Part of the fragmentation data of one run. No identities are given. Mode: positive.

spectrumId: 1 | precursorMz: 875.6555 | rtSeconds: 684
peak_mz;I
173.0813;16
206.0878;7
207.0983;9
224.0606;5
239.0859;8
246.0733;6
267.0895;6
267.1092;5
346.9788;8
356.0793;7
363.0384;8
453.2235;9
475.3618;5
552.3864;5
580.7538;6
595.4684;6
727.4869;6
728.5336;6
742.5335;6
763.5304;10
764.5439;9
819.4960;5
853.5651;8
871.6640;10
872.2186;24
873.2471;14
873.6480;36
875.6620;100
$$$$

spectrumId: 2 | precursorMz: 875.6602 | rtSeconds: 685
peak_mz;I
173.0802;6
217.1041;6
221.0819;4
237.0893;4
249.0782;7
251.0898;4
295.0841;9
299.0630;5
311.3037;7
313.0991;11
314.0999;5
339.2884;5
351.1538;6
371.1524;6
453.2210;7
507.4012;5
575.5033;5
619.3959;7
705.4785;19
727.4984;7
760.1727;7
872.1849;5
873.2300;17
873.3119;5
873.6362;28
873.6904;13
873.7335;6
875.6537;100
$$$$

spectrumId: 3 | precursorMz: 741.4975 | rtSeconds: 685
peak_mz;I
202.0884;11
235.0865;14
257.1892;23
415.0375;13
418.2485;14
459.2506;8
553.4810;7
594.9394;8
595.3659;10
685.4183;6
706.5129;7
707.4805;5
709.5474;11
711.5273;7
727.4790;12
729.5914;8
738.4646;11
739.5007;21
741.5012;100
$$$$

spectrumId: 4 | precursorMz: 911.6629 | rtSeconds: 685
peak_mz;I
226.0409;14
239.0952;47
240.0864;12
281.0529;13
287.0060;11
296.1216;10
297.0945;9
297.1254;10
299.0675;9
300.0700;14
301.0606;21
355.0691;49
356.0704;24
357.0724;29
358.0840;11
359.0284;22
361.0360;15
362.0416;14
374.0840;9
417.0360;11
429.0937;28
430.0894;38
431.0879;28
432.0952;9
727.4797;10
851.7088;100
852.7114;40
853.7104;33
$$$$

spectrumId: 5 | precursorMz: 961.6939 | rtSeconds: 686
peak_mz;I
309.2766;26
310.2921;20
311.2990;16
318.1350;14
388.1351;12
549.4837;15
585.4918;15
610.3171;10
621.4907;29
622.4900;11
727.4617;14
728.3838;9
728.4703;18
826.7064;13
832.6608;14
849.5533;10
875.3458;11
875.6308;10
877.7366;15
891.7493;9
903.7431;100
904.7367;48
905.7583;20
908.7506;9
940.8799;10
957.8546;14
959.6980;20
960.1305;16
$$$$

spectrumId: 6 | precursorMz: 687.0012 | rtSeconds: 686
peak_mz;I
186.1218;15
221.1079;12
223.0597;10
233.1749;14
240.1042;16
279.1599;10
305.2830;10
313.1071;10
349.2545;11
371.2551;14
401.2434;12
419.0004;12
422.3389;10
429.2809;16
432.2127;14
447.2920;18
449.3048;16
469.3094;22
487.3361;12
490.0560;12
490.3448;10
567.3833;13
573.4852;12
619.4644;11
661.4570;13
684.5878;15
684.6392;18
685.4359;100
$$$$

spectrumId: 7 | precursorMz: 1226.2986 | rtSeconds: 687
peak_mz;I
223.0671;26
225.0582;22
297.0804;20
299.0634;66
355.0701;47
355.1958;17
356.0579;24
357.0463;74
359.0305;68
360.0352;43
371.1023;100
372.0952;33
415.0358;99
417.0361;29
418.0261;19
418.9956;17
429.0878;36
431.0740;71
432.0885;22
445.1187;43
446.1244;24
489.0577;32
490.0554;23
505.0932;22
519.1386;17
579.1053;22
654.1141;19
655.1133;16
$$$$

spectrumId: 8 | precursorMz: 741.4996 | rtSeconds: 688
peak_mz;I
197.1276;13
219.0629;10
227.0635;14
233.1736;9
259.2393;8
320.3062;18
361.0257;6
425.3756;7
429.2834;7
447.2615;7
469.2404;10
471.3713;4
553.8918;8
563.4040;6
593.2816;8
594.3762;11
603.4055;10
682.6153;7
699.5090;7
699.7106;5
705.4791;11
721.5245;8
723.5544;7
739.5032;9
739.6562;5
741.4980;100
$$$$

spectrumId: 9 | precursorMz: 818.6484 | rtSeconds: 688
peak_mz;I
234.1596;10
236.1038;10
261.1062;8
281.1176;12
331.2337;7
360.7515;9
381.2823;12
401.2455;10
436.2668;13
453.2085;8
454.2251;11
466.3603;11
476.9905;8
537.9703;9
550.4041;20
550.5169;7
637.3593;8
662.5383;19
663.5336;8
699.0097;8
705.5101;29
706.5214;36
776.9527;8
799.3998;8
801.4440;9
816.4074;8
816.6248;11
818.6480;100
$$$$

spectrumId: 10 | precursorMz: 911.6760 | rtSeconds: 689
peak_mz;I
203.1160;27
206.1266;23
214.1714;13
241.0896;20
281.0530;28
356.0643;17
357.0683;15
359.0324;25
360.0381;19
361.0380;13
389.1387;13
389.3404;13
417.0351;17
430.0934;30
431.0812;16
447.3096;12
554.3699;12
557.2162;13
597.4803;14
691.4077;12
783.6034;25
784.6041;25
788.5293;12
851.7117;77
852.7102;100
853.7202;21
895.7332;15
909.5685;20
$$$$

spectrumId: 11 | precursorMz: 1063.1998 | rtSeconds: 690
peak_mz;I
542.1241;4
1003.2422;100
1004.2477;92
1005.2468;98
1006.2402;52
1007.2415;24
1008.2452;10
1009.2350;4
$$$$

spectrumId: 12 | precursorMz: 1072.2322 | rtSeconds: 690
peak_mz;I
355.0734;15
357.0715;10
467.1026;19
468.1082;11
507.0980;37
508.0989;20
509.0911;8
541.1199;100
542.1255;31
543.1056;9
543.1522;10
544.1277;12
581.1099;21
582.1150;12
615.1384;28
616.1347;20
617.1527;9
689.1674;13
691.1943;11
1003.2369;75
1004.2417;50
1005.2485;73
1006.2405;64
1007.2294;27
1007.2859;8
1008.2431;16
1009.2241;11
1010.2578;9
$$$$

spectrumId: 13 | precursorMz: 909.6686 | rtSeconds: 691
peak_mz;I
239.0918;12
240.0926;9
241.0910;8
255.1578;9
281.0517;19
355.0694;20
415.0505;10
429.0875;25
430.0853;8
441.4039;8
475.0125;10
532.3260;8
571.4717;13
577.3455;9
595.4722;8
603.5289;8
615.4877;11
658.4753;8
727.4935;14
783.6055;26
825.4191;11
851.7087;100
852.7141;40
853.7227;19
853.7605;18
881.6412;8
905.7233;10
906.6843;12
$$$$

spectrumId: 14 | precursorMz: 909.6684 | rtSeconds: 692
peak_mz;I
204.1540;9
205.1411;8
206.1615;7
218.8831;7
233.1912;12
259.2118;7
299.0668;12
300.0681;18
313.1209;8
355.0776;11
359.0231;9
405.1387;8
417.0283;7
429.0895;9
430.0863;11
431.0842;9
526.3968;12
547.4822;7
641.5800;7
705.4963;11
728.4772;10
783.6003;11
783.7510;8
851.7129;96
852.7131;100
853.7148;18
905.4785;8
906.7042;8
$$$$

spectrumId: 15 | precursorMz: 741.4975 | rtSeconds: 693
peak_mz;I
191.1804;5
208.9739;5
221.0797;5
232.1964;3
242.1331;5
283.0498;6
305.9318;4
332.2209;4
355.0749;5
361.0256;4
400.9706;4
432.4635;7
447.6664;5
469.2421;4
475.0107;5
520.0150;4
524.0195;4
580.3876;7
581.5776;4
623.3792;4
687.4922;4
709.5385;6
720.5654;3
721.5253;6
737.4797;4
738.5536;4
739.4850;8
741.4984;100
$$$$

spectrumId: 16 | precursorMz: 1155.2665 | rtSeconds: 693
peak_mz;I
223.0658;27
224.0714;13
239.0900;14
285.0084;14
300.0592;22
302.1115;13
303.0178;16
355.0701;17
356.0657;27
357.0642;22
358.0768;25
359.0673;15
360.0334;22
361.0453;13
364.0206;17
371.1009;24
372.0956;13
374.0734;12
417.0513;14
429.0818;16
430.0915;31
431.0856;37
432.0860;19
445.1275;16
541.1412;12
727.5097;13
1153.2604;100
1155.2646;91
$$$$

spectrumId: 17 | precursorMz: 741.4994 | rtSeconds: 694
peak_mz;I
195.0037;9
283.0435;3
301.0598;3
314.1074;3
323.2964;4
328.0760;3
341.0218;3
356.1515;3
373.0738;2
459.2475;3
466.7965;4
503.3515;3
543.0061;2
543.3852;3
548.4517;3
551.4929;3
594.3709;2
655.9325;4
680.4543;4
682.9808;2
685.4114;4
697.4749;4
720.5186;5
721.5088;2
737.5699;3
739.4850;8
739.5759;2
741.4960;100
$$$$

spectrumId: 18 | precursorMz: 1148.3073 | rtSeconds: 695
peak_mz;I
223.0651;23
225.0430;32
226.0485;9
227.0260;16
269.0060;10
281.0542;19
297.0830;23
298.0804;9
299.0609;37
300.0589;23
301.0668;9
341.0154;12
342.0351;10
355.0717;100
356.0724;26
357.0694;24
359.0333;27
371.0953;43
372.0988;9
373.0749;22
429.0890;81
429.1518;8
430.0988;8
430.2083;10
431.0827;20
445.1179;18
503.1121;22
1010.1344;8
$$$$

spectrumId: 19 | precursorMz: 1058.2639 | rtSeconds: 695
peak_mz;I
223.0639;18
225.0432;41
239.0940;84
299.0604;41
300.0562;16
344.9953;16
355.0677;100
357.0831;24
359.0356;26
371.0994;24
373.0823;22
400.9873;17
415.0453;18
416.0367;20
429.0832;39
431.0808;21
445.1139;29
475.0015;16
489.0468;26
490.0567;20
491.0515;35
504.1130;16
550.0287;21
579.1181;21
580.0837;17
1003.2433;41
1003.3212;20
1005.2510;30
$$$$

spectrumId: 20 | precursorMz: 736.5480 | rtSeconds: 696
peak_mz;I
453.2205;15
454.2265;14
461.3661;6
468.2492;9
525.3632;9
577.5137;7
579.3591;18
592.9406;9
593.3660;45
594.3825;20
595.3785;13
665.4576;9
670.9518;11
693.4143;11
706.4812;10
713.5550;8
717.5007;20
718.7043;8
719.0058;8
719.5192;100
719.6143;7
720.2993;7
720.5203;98
721.5104;15
731.4622;6
733.6156;8
734.5695;8
734.6953;11
$$$$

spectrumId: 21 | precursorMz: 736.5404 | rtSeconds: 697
peak_mz;I
201.9572;8
207.1501;10
233.1715;8
327.0852;12
384.3221;8
431.2110;7
446.0181;8
453.2191;30
453.4500;7
456.3594;8
579.3478;8
579.3829;8
580.3572;12
580.4319;5
593.3726;22
594.3761;13
616.5887;7
622.4515;7
651.9276;5
689.4306;5
696.4705;6
697.5211;6
717.4927;9
719.5231;100
720.5228;47
721.5178;10
732.7505;9
734.6180;6
$$$$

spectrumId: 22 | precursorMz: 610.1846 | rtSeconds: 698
peak_mz;I
221.0821;11
222.0774;9
229.0249;9
239.0950;49
266.9966;39
268.9797;7
281.0480;41
281.1592;7
282.0476;7
285.0116;84
286.0111;31
299.0612;39
303.0160;13
339.1741;8
344.9791;20
355.0698;100
356.0698;69
357.0654;18
373.0809;22
400.9836;14
401.9873;17
402.9843;7
415.0402;19
416.0381;17
418.9941;33
419.9952;14
530.9902;7
607.4120;7
$$$$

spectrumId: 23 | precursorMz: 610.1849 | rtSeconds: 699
peak_mz;I
221.0823;10
239.0990;32
240.1000;13
267.0029;29
268.9822;8
269.9982;9
270.9742;7
281.0527;23
282.0515;8
285.0076;40
286.0107;13
287.0014;10
299.0596;60
300.0584;14
326.9757;10
341.0385;7
344.9744;14
355.0678;100
356.0670;38
357.0594;9
358.0675;8
371.1116;7
374.0890;7
400.9833;20
415.0488;7
418.9988;28
419.9916;12
420.9985;18
$$$$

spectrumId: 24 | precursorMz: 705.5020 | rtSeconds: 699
peak_mz;I
281.0409;6
298.0801;8
299.0573;13
327.0822;30
341.0195;10
355.0677;13
356.0843;10
361.0337;7
371.0995;12
371.2432;6
377.3094;6
395.3152;7
413.3299;10
453.2205;85
453.3380;9
579.3619;94
580.3654;42
581.3594;15
589.4928;7
590.4782;12
639.4999;9
643.3483;9
702.5099;21
703.0048;10
703.5040;7
703.5563;33
703.6058;12
705.4933;100
$$$$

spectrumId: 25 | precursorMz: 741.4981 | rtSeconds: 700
peak_mz;I
232.0978;2
233.2329;1
235.1237;1
239.0945;1
269.2645;2
291.2174;2
371.2496;2
391.1730;1
425.2637;1
429.2714;1
469.2356;1
489.9853;1
501.0556;1
523.0181;1
535.0239;1
539.3206;2
563.5001;1
582.3790;1
656.9680;1
720.5134;2
721.5327;2
727.5476;1
731.5104;1
733.4794;1
738.6119;2
739.4901;7
739.5475;1
741.4964;100
$$$$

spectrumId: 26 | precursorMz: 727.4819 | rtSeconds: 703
peak_mz;I
196.0942;1
197.0781;2
327.0682;1
359.0281;2
402.9842;1
410.3461;1
413.2758;1
430.2617;1
453.2119;1
454.2318;1
455.3428;1
465.4397;1
580.3680;3
641.3677;1
672.5866;1
685.4279;3
686.4138;1
706.5177;2
707.4893;2
708.5112;1
719.5350;1
723.0378;2
724.5232;1
724.6945;1
725.0316;1
725.5219;1
725.5627;1
727.4797;100
$$$$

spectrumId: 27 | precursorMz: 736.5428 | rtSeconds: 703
peak_mz;I
327.0808;9
347.1952;3
412.2612;3
453.2161;25
579.3616;11
580.3568;5
593.3668;29
594.3806;10
595.3792;4
603.4126;4
717.5217;6
719.5139;100
719.7747;4
720.5289;27
721.5223;10
$$$$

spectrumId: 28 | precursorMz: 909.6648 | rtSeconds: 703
peak_mz;I
192.1465;8
401.9941;4
416.2382;8
429.0976;9
430.0834;4
431.0749;6
443.2216;6
461.9534;9
467.3214;10
597.5057;9
605.5018;6
610.9686;4
611.8419;5
615.3039;8
619.4817;7
624.0261;6
643.5059;7
727.4893;4
847.6590;4
851.7097;100
852.7150;20
852.8450;4
853.0116;6
853.7126;24
854.7145;9
855.7091;4
856.3467;4
906.6432;7
$$$$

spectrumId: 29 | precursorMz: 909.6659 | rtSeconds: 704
peak_mz;I
190.0967;8
206.1298;6
226.0309;10
240.0980;10
270.0727;9
299.0599;16
355.0732;6
370.1335;7
397.2298;7
445.2846;7
497.3278;7
538.3803;6
553.2231;7
569.4509;7
570.4620;10
595.4896;6
624.0334;10
624.5240;8
671.5205;10
740.5638;7
758.5445;10
783.6146;6
793.2297;7
825.6801;7
846.5939;6
851.7071;100
852.7249;64
853.7142;33
$$$$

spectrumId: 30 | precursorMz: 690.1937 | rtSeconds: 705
peak_mz;I
221.0826;15
225.0442;37
226.0438;18
227.0422;19
239.0945;35
240.0964;17
241.0925;26
285.0096;17
287.0070;18
299.0636;17
341.0198;20
342.0185;24
343.0146;49
344.0150;36
345.0158;15
355.0690;24
356.0692;34
357.0661;49
358.0689;22
359.0290;53
360.0302;73
361.0263;100
362.0285;62
363.0262;25
420.9941;15
430.0878;18
431.0861;39
432.0840;34
$$$$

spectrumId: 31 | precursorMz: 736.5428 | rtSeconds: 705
peak_mz;I
185.1208;4
217.1908;5
252.0514;5
327.0822;6
414.2970;5
453.2228;11
454.2271;5
467.2440;6
486.3507;4
579.3564;28
580.3148;4
580.3525;4
580.3793;6
581.3732;4
593.3732;19
594.4193;4
595.3856;5
634.0455;4
678.4343;4
696.5267;5
702.2106;4
711.4969;4
717.5012;9
719.5159;100
720.5200;42
720.5711;12
721.5321;14
733.6403;4
$$$$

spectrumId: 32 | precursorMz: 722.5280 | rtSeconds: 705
peak_mz;I
295.0966;9
327.0763;23
328.0812;19
329.0906;8
359.0216;10
359.0471;10
386.1586;7
417.1195;7
453.2185;61
454.2271;10
502.8161;7
523.3907;7
571.5086;6
579.2777;6
579.3588;100
580.3569;40
581.3629;15
593.3812;17
594.3778;14
603.8655;9
636.9960;7
705.5049;99
706.4899;24
706.5215;26
707.5073;9
708.5194;8
719.5115;39
720.5160;25
$$$$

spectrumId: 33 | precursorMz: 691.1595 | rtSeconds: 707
peak_mz;I
225.0459;10
226.0441;10
227.0394;21
240.0951;13
241.0921;22
285.0132;12
287.0047;11
301.0594;12
302.0572;11
342.0172;13
343.0146;31
344.0142;21
345.0130;11
356.0695;13
357.0703;24
358.0680;27
359.0278;27
359.0664;17
360.0271;17
361.0241;73
362.0255;52
363.0242;44
429.0896;13
431.0864;20
432.0839;21
433.0830;29
689.1568;100
691.1562;62
$$$$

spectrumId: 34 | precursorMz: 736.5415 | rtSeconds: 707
peak_mz;I
198.0517;5
313.1696;4
327.0617;5
388.2218;5
453.2200;13
454.2277;7
466.2288;5
467.2372;5
468.2514;4
579.3635;26
580.3807;10
589.3597;4
593.3764;38
594.3754;13
595.3903;6
628.3820;3
668.5712;3
702.1326;5
719.5148;100
720.5195;46
721.5188;10
733.5391;4
734.4742;4
734.7549;3
$$$$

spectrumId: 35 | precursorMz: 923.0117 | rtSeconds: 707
peak_mz;I
206.8916;9
225.0162;5
225.0454;9
313.0948;7
313.1963;7
321.9310;6
357.0775;12
378.2821;6
410.3653;5
429.0869;9
453.9445;5
493.0125;6
575.4966;5
581.3231;8
783.9005;12
803.7024;9
807.5894;6
851.7133;22
852.7112;15
853.7019;8
863.0972;5
863.7540;6
867.6670;6
867.7142;7
879.6227;6
919.0240;5
919.7101;10
923.0156;100
$$$$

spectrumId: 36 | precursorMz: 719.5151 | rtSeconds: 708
peak_mz;I
251.0468;12
327.0783;29
371.2071;12
386.2382;12
453.2148;53
453.2536;11
454.2232;23
461.1819;12
467.2462;31
479.2349;13
499.3483;10
561.3951;13
579.3585;100
580.3824;31
593.3744;46
594.3726;47
625.5299;11
661.4391;12
663.5258;12
705.4424;16
705.4968;63
706.5150;13
708.3609;13
716.0305;30
716.5294;26
716.5833;12
717.6147;16
719.5167;52
$$$$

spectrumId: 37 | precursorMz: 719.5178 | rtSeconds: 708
peak_mz;I
215.1837;13
233.1796;15
251.0485;18
299.0645;14
327.0836;37
345.2730;16
392.3029;12
453.2219;45
454.2185;23
455.2905;11
467.2415;42
483.9964;13
497.2791;16
579.3589;99
580.3553;21
591.2885;13
593.3688;100
594.3865;10
604.5660;10
697.0082;15
705.4962;47
706.5125;38
715.5266;24
716.6995;11
716.7336;11
717.0146;16
717.5001;20
719.5121;99
$$$$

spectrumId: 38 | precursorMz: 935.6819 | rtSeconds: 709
peak_mz;I
215.0922;12
235.1334;12
319.2678;13
395.1948;15
599.4824;14
603.5198;19
604.5411;18
612.4395;10
617.5027;12
678.5886;11
757.9896;14
771.6617;11
809.6165;71
810.6060;10
810.6365;15
824.9780;10
844.6475;17
877.7229;100
878.7248;98
879.7349;24
880.7516;15
922.2740;14
931.5914;14
931.7267;50
931.7757;24
932.2018;11
932.7129;45
933.7036;28
$$$$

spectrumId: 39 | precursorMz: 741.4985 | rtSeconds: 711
peak_mz;I
239.2321;1
242.1299;1
270.9797;1
454.2207;1
460.3006;1
469.2538;1
534.9722;1
560.0263;1
577.5550;1
580.3503;1
581.3560;1
594.3735;1
613.3369;1
629.5267;1
684.7598;1
685.6313;1
709.4755;1
715.5101;1
720.5215;3
721.5170;2
722.5204;2
732.5748;1
734.1317;1
738.0303;1
739.4673;1
741.4981;100
$$$$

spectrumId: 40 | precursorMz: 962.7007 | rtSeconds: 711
peak_mz;I
335.2697;8
379.2451;11
405.2136;8
485.2496;7
621.4955;7
702.4593;7
709.2927;8
738.4668;7
741.4969;7
741.5431;9
792.5365;9
794.5432;8
851.6892;11
878.7306;6
903.7382;100
903.8285;7
904.7484;78
905.7495;16
905.8149;7
906.7247;10
910.1257;7
958.6766;6
958.8158;8
958.9053;10
960.3049;9
960.8255;7
960.9165;9
961.1356;10
$$$$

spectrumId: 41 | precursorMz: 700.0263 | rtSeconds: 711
peak_mz;I
186.1344;30
210.1556;20
285.0097;31
297.2762;100
297.3238;22
298.2837;64
313.2057;31
322.3140;15
331.2116;22
341.0216;34
356.0940;22
359.0308;36
371.1082;23
432.2970;20
446.1306;16
448.2898;19
487.3304;18
548.4677;30
555.4320;16
563.4039;16
585.5021;27
586.4847;17
621.4164;24
627.4778;25
637.0483;16
641.0074;16
686.5332;18
696.5497;16
$$$$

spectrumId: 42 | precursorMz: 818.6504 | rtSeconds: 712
peak_mz;I
196.0767;2
243.1556;2
306.1326;2
334.1297;5
376.2445;2
377.2638;2
418.2602;6
438.2864;5
482.2962;2
483.2691;2
530.3839;3
563.5458;2
576.3909;4
594.3961;5
595.4031;3
660.5250;2
662.4691;2
662.5378;4
663.5495;4
706.5256;23
707.5302;7
708.5211;3
757.5786;2
758.7044;2
788.0098;2
815.5269;2
817.1121;2
818.6526;100
$$$$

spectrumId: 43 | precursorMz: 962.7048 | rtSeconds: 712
peak_mz;I
216.9295;13
240.1140;7
265.1699;8
299.1260;7
304.1447;9
595.4601;8
619.2797;11
623.5073;7
639.5134;6
709.5341;8
715.3716;7
724.6445;12
763.9799;6
778.5496;6
792.2994;9
847.6964;6
876.6558;10
877.6464;7
877.7277;7
893.7195;8
903.7434;100
904.7432;71
905.7540;9
907.7664;6
916.6332;9
930.6023;7
960.1584;8
960.6380;9
$$$$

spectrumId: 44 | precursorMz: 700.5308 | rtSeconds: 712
peak_mz;I
242.1658;27
297.2784;100
298.2844;27
299.0602;22
331.2087;19
349.2635;17
355.0676;17
361.0413;17
373.0834;19
374.0678;22
429.2813;26
431.0877;19
431.3152;26
447.1302;17
546.3862;18
553.4288;25
563.3738;20
580.5276;17
581.4238;17
585.4807;16
648.7316;17
662.4622;17
665.0266;20
685.4938;17
696.5509;19
697.5258;27
697.5856;23
698.5531;25
$$$$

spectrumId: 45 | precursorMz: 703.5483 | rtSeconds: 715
peak_mz;I
229.0417;74
249.1454;65
267.0101;49
268.9827;56
283.0262;65
298.2866;68
314.1960;58
323.2912;58
355.0666;75
356.0742;83
357.0612;88
389.2424;78
418.3144;49
418.9804;68
429.0913;49
431.2402;56
435.2663;57
439.3197;51
447.2966;100
453.2297;56
574.3775;99
589.4736;63
590.5220;59
623.0336;54
684.5946;58
700.5579;61
701.5311;69
701.6814;58
$$$$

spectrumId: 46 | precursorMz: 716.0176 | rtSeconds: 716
peak_mz;I
223.0621;12
237.0789;92
238.0832;28
312.1047;20
313.2169;20
323.2933;11
355.0689;10
361.0294;13
381.3329;11
389.2498;27
402.2288;20
429.0784;16
453.2122;11
479.2097;9
505.3305;12
550.5049;17
557.3655;13
587.4954;10
593.3895;12
594.3755;15
597.4473;9
600.9909;10
653.3641;10
657.4752;13
671.3741;9
713.4786;11
714.4870;10
716.0165;100
$$$$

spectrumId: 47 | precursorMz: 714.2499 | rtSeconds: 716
peak_mz;I
191.1809;7
203.1790;5
223.0739;4
224.0728;5
225.0418;4
237.0806;100
238.0796;15
239.1076;4
240.0754;6
257.1266;6
273.1686;5
294.2531;4
311.0962;6
313.2070;5
323.2907;7
331.2058;4
362.0170;4
371.2332;5
383.1565;4
391.2010;4
417.3126;4
429.1089;4
447.3019;9
561.3549;4
603.5068;4
635.4951;5
637.5085;4
695.0836;4
$$$$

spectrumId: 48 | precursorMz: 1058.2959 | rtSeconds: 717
peak_mz;I
208.0420;19
209.0053;11
217.1084;13
221.0845;12
225.0414;21
239.0956;24
281.0460;18
299.0583;83
302.0594;16
344.9909;15
355.0724;100
355.1769;20
356.0704;28
356.3044;12
359.0365;25
360.0213;13
371.1050;23
372.1024;15
415.0450;11
429.0878;51
430.0955;54
431.0853;21
447.1184;11
460.9663;13
489.0386;17
504.1179;14
608.9984;13
685.0079;18
$$$$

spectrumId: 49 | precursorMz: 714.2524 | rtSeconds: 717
peak_mz;I
223.0620;4
237.0795;100
238.0801;23
239.0880;11
311.1007;6
323.2971;4
$$$$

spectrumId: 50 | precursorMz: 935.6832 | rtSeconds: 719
peak_mz;I
248.1686;4
337.2770;4
360.0226;4
404.2375;5
515.3600;4
571.4631;4
571.9987;4
582.4679;4
596.4704;3
601.5280;3
647.1673;3
781.6866;3
809.6353;6
872.6777;5
877.7264;100
877.7972;6
878.7286;45
879.7260;19
879.9350;4
932.2228;7
$$$$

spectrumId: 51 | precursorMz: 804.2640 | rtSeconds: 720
peak_mz;I
237.0794;100
238.0802;22
239.0769;11
311.0970;6
312.0982;4
$$$$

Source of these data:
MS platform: maXis
Study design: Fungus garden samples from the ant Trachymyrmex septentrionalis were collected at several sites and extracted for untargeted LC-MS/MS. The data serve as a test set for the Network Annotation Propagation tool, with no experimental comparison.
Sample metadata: run type: blank; method: C18 reversed phase, ESI, maXis Q-TOF
Project: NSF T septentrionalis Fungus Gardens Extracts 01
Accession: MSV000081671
